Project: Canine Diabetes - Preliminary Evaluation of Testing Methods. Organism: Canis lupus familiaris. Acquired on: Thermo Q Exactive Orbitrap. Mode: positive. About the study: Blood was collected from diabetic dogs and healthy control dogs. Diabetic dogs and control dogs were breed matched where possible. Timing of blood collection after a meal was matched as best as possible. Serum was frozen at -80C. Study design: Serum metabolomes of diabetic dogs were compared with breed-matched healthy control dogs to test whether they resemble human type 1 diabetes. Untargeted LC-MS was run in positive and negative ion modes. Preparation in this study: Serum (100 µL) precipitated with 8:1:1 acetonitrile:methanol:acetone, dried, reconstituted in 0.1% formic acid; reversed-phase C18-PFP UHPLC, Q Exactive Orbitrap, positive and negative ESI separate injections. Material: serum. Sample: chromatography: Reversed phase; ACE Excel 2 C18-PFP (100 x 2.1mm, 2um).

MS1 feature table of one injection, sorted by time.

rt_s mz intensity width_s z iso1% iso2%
413 210.5620 9.3e5 2 2 16 -
413 220.1174 7.9e5 2 1 11 -
413 251.0769 7.5e5 2 1 12 -
413 273.0587 5.5e5 2 1 11 -
413 214.1432 2.4e5 2 1 11 -
413 231.0750 2.3e5 2 2 21 -
413 194.0844 2.1e5 2 - - -
413 216.0663 1.9e5 2 - - -
413 404.1520 1.9e5 2 1 17 -
413 137.0455 3.0e5 2 1 6 -
413 122.0963 2.1e5 6 - - -
413 210.1119 2.3e5 9 - - -
414 240.1587 3.3e5 3 1 14 -
415 195.0682 6.4e5 2 1 8 5
415 111.0437 4.3e5 2 1 6 -
415 129.0545 3.8e5 3 - - -
415 230.1382 3.0e5 2 1 12 -
416 173.1281 1.9e5 2 - - -
416 143.1064 2.8e5 2 - - -
417 183.0988 3.1e5 2 1 11 -
417 186.5514 1.7e5 2 2 27 -
417 247.1281 1.9e5 2 - - -
418 189.1017 7.9e5 2 1 12 -
418 231.1332 3.6e5 2 1 12 -
418 151.0785 3.2e5 2 1 9 -
418 143.0325 3.0e5 2 - - -
418 244.1536 2.6e5 2 1 12 -
418 311.1228 2.1e5 2 1 16 -
418 224.1275 3.7e5 2 1 12 -
419 212.2059 2.9e5 11 2 29 -
420 160.0965 4.9e5 2 1 8 -
420 88.0232 2.5e5 2 - - -
420 195.1125 2.1e5 2 1 12 -
421 178.1222 4.9e5 9 1 12 -
421 134.0444 1.8e5 2 - - -
421 183.0623 1.8e5 2 - - -
422 334.1114 1.8e5 2 - - -
422 312.1293 6.4e5 2 1 17 -
422 88.0232 2.7e5 19 - - -
422 129.0547 2.1e5 2 - - -
422 134.0361 3.7e5 2 - - -
422 216.1589 3.5e5 2 1 14 -
422 208.1327 1.8e5 4 - - -
423 248.1308 6.7e5 2 1 12 4
423 130.0497 2.1e5 2 - - -
423 139.0514 3.1e5 2 - - -
424 284.2060 1.1e6 2 1 14 -
424 82.0221 4.1e5 14 - - -
424 214.1432 6.7e5 2 1 12 -
424 165.5414 4.0e5 2 2 15 -
424 223.1070 2.3e5 2 - - -
424 154.0334 2.2e5 2 2 19 -
425 145.0284 2.5e5 2 - - -
425 126.0386 2.7e5 2 - - -
425 113.0595 6.6e5 2 1 5 -
426 140.5518 1.1e6 2 - - -
426 92.5222 5.8e5 83 - - -
426 142.0860 1.1e6 2 1 8 -
426 182.0784 3.0e5 2 - - -
426 72.0808 2.4e5 2 - - -
426 82.0221 4.2e5 4 - - -
426 240.1591 2.2e5 2 1 17 -
427 116.0163 5.5e5 2 1 5 5
427 194.0783 5.4e5 2 1 8 -
427 244.1537 5.4e5 2 1 12 -
427 217.1540 1.9e5 2 1 14 -
427 196.1327 6.9e5 2 1 12 -
427 172.0964 6.7e5 2 - - -
428 79.0178 7.0e5 22 - - -
428 230.1381 7.6e5 2 1 12 -
428 247.1281 8.5e5 2 1 13 -
429 82.0221 3.8e5 3 - - -
430 261.1437 1.4e6 2 1 13 2
430 302.1954 2.4e5 2 1 16 -
430 255.1331 4.0e5 2 1 13 -
431 270.1540 1.9e5 2 - - -
431 275.1093 3.2e5 2 1 14 -
431 88.0392 2.6e5 2 - - -
431 255.0677 1.9e5 2 - - -
431 258.0763 1.3e6 2 1 11 5
431 167.0428 1.2e6 2 2 15 -
431 166.0238 3.8e5 2 2 16 -
431 204.1225 2.1e5 2 1 10 -
431 231.1697 9.6e5 2 1 12 -
432 281.1158 2.5e5 2 1 12 -
432 173.0298 4.7e5 92 - - -
433 134.0962 1.3e6 2 1 11 -
433 247.1281 6.4e5 2 1 11 -
434 143.0700 1.0e6 2 1 10 -
434 125.0595 2.2e5 2 - - -
434 216.1588 2.0e5 2 1 11 -
434 82.0221 4.0e5 4 - - -
434 181.0830 3.9e5 2 1 8 -
434 141.0907 3.2e5 2 1 9 -
436 83.5169 1.8e5 5 - - -
436 155.0699 1.0e6 3 1 8 -
436 339.1290 9.5e5 2 1 18 3
436 207.0871 6.5e5 2 1 9 -
436 361.1109 6.4e5 2 1 16 -
436 192.0685 6.2e5 2 1 8 4
436 147.0438 4.5e5 3 - - -
436 135.5360 2.8e5 3 - - -
436 111.0803 3.7e5 3 1 7 -
436 88.0757 2.0e5 73 - - -
437 89.5067 9.8e5 56 - - -
438 82.0221 4.3e5 7 - - -
438 244.1538 8.2e5 2 1 13 -
438 250.1068 1.8e5 2 1 13 -
438 102.0067 1.7e5 7 - - -
439 89.5067 9.5e5 2 - - -
439 127.0388 8.7e5 2 1 6 -
439 144.9819 5.7e5 20 - - -
439 133.0282 4.0e5 2 - - -
439 146.9801 2.6e5 22 - - -
439 91.0242 2.8e5 83 - - -
439 144.1380 1.0e6 2 1 9 -
439 161.0644 4.5e5 2 2 17 -
439 328.2321 5.0e5 2 1 17 -
440 223.0936 2.0e5 2 - - -
441 121.0681 3.6e5 2 1 9 6
441 89.5067 1.0e6 4 - - -
441 192.1378 5.5e5 3 1 13 -
442 88.0232 2.1e5 4 - - -
443 127.0388 4.8e5 2 1 7 -
443 255.1332 2.1e5 2 1 12 -
443 178.0858 2.2e5 2 1 16 -
444 89.5067 9.3e5 2 - - -
444 83.5169 1.7e5 4 - - -
444 265.1209 3.2e5 2 1 14 -
444 74.0601 3.1e5 36 - - -
445 295.0052 1.0e6 5 1 12 -
445 367.1490 7.7e5 2 1 18 4
445 258.1693 4.1e5 2 1 15 -
445 336.0315 3.3e5 5 - - -
445 285.0896 2.5e5 1 - - -
445 310.9772 1.9e5 5 - - -
445 82.0221 4.3e5 5 - - -
445 188.1276 2.1e5 2 - - -
445 89.5066 9.5e5 3 - - -
445 192.0688 3.5e5 2 - - -
445 253.9781 1.8e5 5 - - -
446 143.0726 7.7e5 2 1 8 -
446 189.5249 5.0e5 2 2 15 -
446 160.0753 4.3e5 2 - - -
446 262.0140 4.0e5 2 1 12 -
446 201.0330 3.2e5 2 2 17 -
446 180.5193 3.0e5 2 2 21 -
446 144.0806 7.8e5 2 1 10 -
446 218.9691 2.6e5 6 - - -
446 111.5407 6.7e5 3 - - -
446 79.0178 7.3e5 11 - - -
446 184.0753 7.2e5 2 1 14 -
446 156.0806 2.5e5 2 - - -
446 88.0232 2.3e5 7 - - -
446 113.0354 2.4e5 3 - - -
447 314.1802 2.7e5 2 1 18 -
447 319.1352 2.2e5 2 - - -
447 223.1071 4.8e5 2 1 12 -
447 82.0221 4.4e5 2 - - -
447 231.1698 2.8e5 2 - - -
447 307.9769 1.9e5 2 1 15 -
448 136.1119 2.1e5 3 1 11 -
448 140.5280 5.5e5 2 - - -
448 276.1799 2.9e5 2 1 14 -
448 172.5491 1.9e5 2 - - -
449 232.1174 3.4e5 2 1 13 -
449 131.5228 2.4e5 2 - - -
449 206.0443 2.3e5 2 1 13 -
449 83.5169 1.8e5 2 - - -
449 237.0661 2.1e5 1 - - -
449 261.1438 3.1e5 2 1 11 -
449 102.0606 1.9e5 28 - - -
450 146.0598 2.3e5 2 1 14 -
450 83.5168 1.9e5 2 - - -
451 281.1125 4.4e5 2 1 14 -
451 243.1823 4.8e5 4 2 30 -
451 194.1747 2.5e5 9 - - -
451 166.1434 2.0e5 8 - - -
451 145.0349 1.2e6 194 - - -
451 229.1177 5.3e5 2 1 11 -
451 156.0802 1.9e5 1 - - -
451 73.0648 2.3e5 9 - - -
451 117.0908 2.1e5 8 - - -
451 197.1280 1.8e5 2 - - -
451 240.0624 1.8e5 2 - - -
451 91.5237 1.8e5 13 - - -
452 327.2002 1.1e6 2 1 16 -
452 89.5067 1.1e6 8 - - -
452 372.2583 2.8e5 2 1 20 -
452 183.0774 2.7e5 2 2 14 -
452 83.5169 1.8e5 2 - - -
452 217.0966 1.8e5 2 - - -
453 109.0223 4.4e5 62 - - -
454 83.5168 1.9e5 2 - - -
454 179.0725 1.7e5 2 2 21 -
454 174.0546 7.4e5 3 1 11 -
454 104.0301 9.7e5 54 - - -
454 155.0699 1.2e6 2 1 9 -
454 131.1065 2.7e5 8 - - -
454 138.0385 2.3e5 2 - - -
454 215.1248 1.9e5 4 - - -
454 102.0064 1.9e5 7 - - -
454 247.1433 1.1e6 2 1 16 -
454 146.0597 6.2e5 2 1 9 -
455 224.0911 5.1e5 2 1 11 -
456 250.1100 1.1e6 2 1 11 4
456 164.0372 9.2e5 2 - - -
456 165.0456 5.1e5 2 2 13 -
456 115.0753 2.5e5 4 - - -
456 99.0138 2.8e5 38 - - -
456 190.1069 1.7e5 2 - - -
456 172.0963 5.3e5 2 1 9 -
456 229.1177 3.0e5 2 1 9 -
456 89.5066 1.0e6 1 - - -
456 332.1330 5.2e5 2 1 17 -
456 82.0221 4.5e5 8 - - -
456 103.0315 2.7e5 48 - - -
456 169.0854 2.1e5 2 - - -
456 102.0071 1.9e5 3 - - -
456 83.5169 1.7e5 3 - - -
457 232.1171 6.8e5 2 - - -
457 272.0921 1.7e5 2 - - -
457 254.1745 6.2e5 2 1 17 -
457 74.0231 4.3e5 1 1 11 -
457 261.1220 4.1e5 2 - - -
457 108.5363 1.8e5 3 - - -
457 151.0345 3.1e5 154 - - -
457 290.0517 2.0e5 3 - - -
457 230.0972 1.2e6 2 1 19 -
457 162.1097 4.7e5 2 - - -
457 190.0828 2.5e5 2 - - -
457 305.0204 2.0e5 2 - - -
458 84.0637 7.6e5 3 - - -
458 151.5441 7.0e5 2 - - -
458 170.0602 6.8e5 2 - - -
458 447.1325 4.7e5 2 1 17 -
458 289.0490 1.4e6 2 - - -
458 144.0805 1.4e6 2 1 17 -
458 74.0235 1.1e6 2 1 4 -
458 143.0722 9.8e5 2 1 12 -
458 243.0529 9.0e5 3 - - -
458 115.0531 6.7e5 2 - - -
458 125.0492 4.1e5 3 - - -
458 224.0701 4.0e5 2 - - -
458 206.0196 3.1e5 1 - - -
458 134.0931 3.0e5 2 - - -
458 554.2347 2.1e5 1 - - -
458 173.0705 1.8e5 2 - - -
458 204.7895 5.5e5 1 - - -
458 204.0894 5.1e5 2 - - -
458 142.5390 4.8e5 2 - - -
458 168.0158 3.4e5 212 - - -
458 281.1130 3.3e5 2 - - -
458 203.0822 3.3e5 2 - - -
458 142.0649 3.0e5 2 - - -
458 346.1540 2.9e5 1 - - -
458 360.2009 2.9e5 2 - - -
458 651.2217 2.8e5 2 - - -
458 77.0381 2.7e5 2 - - -
458 151.0726 2.6e5 2 - - -
458 221.0923 7.8e5 2 - - -
458 205.4032 7.1e5 2 - - -
458 249.0599 3.0e5 2 - - -
458 163.0520 1.2e6 2 2 15 -
458 274.1421 3.4e5 2 - - -
458 237.0863 2.9e5 2 - - -
458 134.0540 2.4e5 2 - - -
458 219.0749 2.1e5 2 - - -
458 157.0758 3.0e5 2 - - -
458 158.0594 2.9e5 2 - - -
458 147.0634 2.5e5 2 - - -
459 111.5407 8.2e5 4 - - -
459 217.0959 6.9e5 2 1 19 -
459 358.2059 3.1e5 1 - - -
459 79.0178 7.9e5 5 - - -
459 120.0443 4.7e5 2 - - -
459 248.1281 1.9e5 2 - - -
459 363.1620 1.8e5 2 - - -
459 113.0353 2.7e5 4 - - -
459 138.0546 6.5e5 2 - - -
459 215.1248 3.0e5 5 - - -
459 175.1074 2.6e5 2 - - -
459 88.0232 2.5e5 6 - - -
459 99.0138 2.9e5 3 - - -
460 171.9925 5.7e5 226 - - -
460 102.0063 1.9e5 3 - - -
460 332.1329 3.3e5 2 1 14 -
461 82.0221 4.7e5 5 - - -
461 196.0439 2.8e5 2 2 22 -
461 265.1544 1.7e5 2 1 17 -
461 89.5066 1.1e6 3 - - -
461 124.0755 2.6e5 2 - - -
461 240.1586 3.4e5 2 1 12 -
462 225.1227 1.2e6 2 1 11 3
462 226.1044 2.1e5 2 - - -
462 261.1225 6.4e5 2 1 14 -
462 264.1418 2.3e5 2 - - -
462 83.5168 2.1e5 2 - - -
462 371.2265 5.6e5 2 1 18 -
462 393.2083 7.1e5 2 1 20 -
462 82.5371 5.7e5 48 - - -
462 243.1822 5.8e5 6 1 7 -
463 79.0178 4.8e5 3 - - -
463 152.5335 2.3e5 2 - - -
463 102.0069 2.1e5 1 - - -
463 83.5168 1.8e5 1 - - -
463 89.5067 1.2e6 1 - - -
463 235.1104 2.3e5 2 - - -
463 243.6839 1.7e5 6 - - -
464 82.0221 4.9e5 3 - - -
464 296.1483 3.4e5 2 1 17 -
464 251.1019 5.8e5 2 1 13 -
464 111.1166 2.2e5 2 - - -
464 130.5088 1.8e5 35 - - -
465 82.0220 5.0e5 1 - - -
465 99.0138 3.0e5 5 - - -
465 174.1121 2.8e5 2 1 11 -
466 350.1435 2.3e5 2 1 14 -
466 157.0857 2.7e5 4 1 10 -
466 226.1044 1.9e5 2 - - -
466 79.0178 4.7e5 7 - - -
467 102.0059 2.2e5 2 - - -
467 82.0221 4.9e5 2 - - -
467 83.5169 2.1e5 5 - - -
467 254.1742 2.9e5 2 1 13 -
468 82.0221 5.3e5 3 - - -
468 95.0438 2.0e5 15 - - -
468 279.6854 2.2e5 3 2 39 -
469 158.0961 6.7e5 3 1 13 -
469 221.1693 1.9e5 8 2 29 -
469 130.1588 1.2e6 3 1 9 -
469 132.1017 6.3e5 2 1 7 -
469 148.0571 2.1e5 2 - - -
469 175.1073 7.7e5 2 1 8 3
469 402.2327 1.9e5 2 1 16 -
470 100.0289 3.2e5 96 - - -
470 83.5168 2.2e5 1 - - -
471 89.5067 1.2e6 8 - - -
471 244.1537 3.5e5 2 1 12 -
471 127.0753 1.8e5 62 - - -
471 437.2348 3.7e5 2 1 20 -
471 98.9842 2.8e5 141 - - -
471 415.2528 2.5e5 2 1 25 -
471 141.0438 1.8e5 2 - - -
472 82.0221 5.2e5 2 - - -
472 267.1195 2.4e5 2 1 17 -
472 278.1380 1.9e5 2 - - -
472 209.0779 2.8e5 2 1 10 -
472 169.0856 2.7e5 3 1 11 -
472 204.1225 1.9e5 2 1 13 -
473 114.0913 2.5e5 3 - - -
473 160.0966 2.1e5 2 - - -
473 79.0178 3.9e5 1 - - -
473 180.0698 1.1e6 2 2 15 -
473 168.5618 2.0e5 2 - - -
474 79.0178 4.3e5 2 - - -
474 83.5169 1.8e5 2 - - -
474 246.0577 2.6e5 2 1 13 -
475 82.0221 5.2e5 3 - - -
475 89.5067 1.1e6 2 - - -
475 79.0178 4.2e5 2 - - -
476 245.1853 3.4e5 2 1 14 -
476 216.1378 9.1e5 2 1 16 -
476 180.0649 3.7e5 2 1 10 -
476 102.0062 2.5e5 20 - - -
476 155.0699 2.3e5 3 - - -
476 199.9871 6.1e5 297 1 6 -
477 83.5169 2.2e5 2 - - -
477 172.5491 2.6e5 2 2 16 -
477 265.1176 1.2e6 2 1 15 -
477 193.0625 2.2e5 2 2 19 -
478 79.0178 4.1e5 2 - - -
478 175.0784 1.1e6 2 1 8 6
478 263.1020 2.0e5 3 1 13 -
478 250.1101 3.7e5 2 1 9 -
478 97.9913 5.7e5 278 - - -
478 95.0438 2.2e5 16 - - -
478 89.5067 1.2e6 10 - - -
478 82.0221 5.9e5 6 - - -
478 99.0138 2.8e5 15 - - -
479 176.0372 4.7e5 2 1 8 -
479 305.0946 2.7e5 2 1 18 -
479 337.0885 2.7e5 2 1 18 -
479 476.3058 7.3e5 2 1 24 5
479 224.0404 3.4e5 2 1 9 9
479 481.2612 1.8e5 2 1 23 -
479 377.1447 4.2e5 2 1 20 -
480 246.1693 1.3e6 2 1 11 -
480 79.0178 3.9e5 2 - - -
481 70.0125 1.1e6 124 - - -
481 83.5169 2.2e5 3 - - -
481 155.1175 4.0e5 2 1 10 -
481 267.1197 2.4e5 2 - - -
482 82.0221 5.4e5 4 - - -
482 197.0780 2.1e5 3 - - -
482 275.1052 1.8e5 2 1 18 -
482 278.1378 3.2e5 2 1 18 -
483 79.0178 4.3e5 3 - - -
483 168.0728 5.9e5 2 2 14 -
483 86.0962 2.5e5 2 - - -
